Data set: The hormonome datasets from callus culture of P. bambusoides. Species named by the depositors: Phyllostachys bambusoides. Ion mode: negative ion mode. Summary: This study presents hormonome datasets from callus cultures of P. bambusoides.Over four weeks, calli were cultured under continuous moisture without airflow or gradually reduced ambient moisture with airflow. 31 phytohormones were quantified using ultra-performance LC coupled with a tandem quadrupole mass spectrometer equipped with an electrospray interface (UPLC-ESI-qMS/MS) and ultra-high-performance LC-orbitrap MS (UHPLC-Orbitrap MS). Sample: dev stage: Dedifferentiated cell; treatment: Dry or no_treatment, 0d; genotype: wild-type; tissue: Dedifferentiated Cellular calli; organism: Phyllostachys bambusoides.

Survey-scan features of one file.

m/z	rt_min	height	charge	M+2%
333.255	18.19	2.4e3	-	-
331.249	18.20	8.1e4	-	-
333.050	18.22	1.9e3	-	-
331.140	18.23	9.0e3	-	-
333.192	18.26	2.5e4	-	-
331.177	18.27	4.9e4	-	-
333.135	18.28	9.0e3	-	-
333.156	18.28	4.8e3	-	-
333.023	18.31	2.5e3	-	-
333.182	18.31	1.7e3	-	-
333.229	18.44	4.6e3	-	-
331.122	18.44	3.7e3	-	-
331.203	18.44	2.8e3	-	-
331.167	18.45	2.0e3	-	-
330.984	18.47	2.3e3	-	-
322.130	18.55	2.0e3	-	-
328.248	18.58	2.1e3	-	-
328.140	18.61	2.5e3	-	-
328.177	18.68	1.0e4	-	-
328.112	18.68	3.1e3	-	-
328.222	18.74	1.7e6	-	-
328.139	18.83	8.2e3	-	-
322.094	18.97	1.8e3	-	-
328.201	19.01	2.9e3	-	-
322.211	19.04	9.7e2	-	-
328.149	19.09	4.1e3	-	-
328.249	19.15	3.0e3	-	-
328.112	19.16	3.1e3	-	-
328.140	19.16	1.6e3	-	-
322.130	19.16	3.9e3	-	-
328.120	19.17	2.7e3	-	-
322.151	19.19	1.8e3	-	-
322.094	19.22	3.3e3	-	-
328.222	19.30	6.8e5	-	-
322.175	19.31	9.4e3	-	-
328.139	19.33	4.5e3	-	-
328.167	19.35	1.6e3	-	-
322.211	19.37	2.0e3	-	-
322.211	19.41	1.7e3	-	-
328.177	19.44	4.2e3	-	-
322.094	19.46	1.7e3	-	-
328.112	19.48	3.2e3	-	-
322.130	19.52	6.2e3	-	-
328.223	19.56	3.7e6	-	-
322.203	19.57	9.8e4	-	-
322.188	19.65	1.5e3	-	-
328.149	19.66	1.7e3	-	-
328.168	19.72	1.5e3	-	-
322.188	19.73	1.0e3	-	-
328.140	19.76	2.3e3	-	-
328.177	19.78	2.7e3	-	-
328.249	19.78	2.6e3	-	-
328.112	19.80	3.2e3	-	-
322.130	19.89	1.7e3	-	-
328.140	19.91	1.7e3	-	-
328.120	19.91	2.1e3	-	-
328.249	19.92	1.3e3	-	-
322.211	20.00	4.0e3	-	-
328.149	20.08	3.1e3	-	-
322.136	20.08	2.6e4	-	-
328.140	20.18	2.7e3	-	-
322.166	20.19	4.4e3	-	-
322.187	20.23	2.5e3	-	-
322.212	20.26	2.0e3	-	-
328.177	20.28	2.5e3	-	-
322.130	20.30	1.6e3	-	-
322.212	20.36	1.0e3	-	-
328.140	20.40	2.6e3	-	-
322.130	20.42	3.1e3	-	-
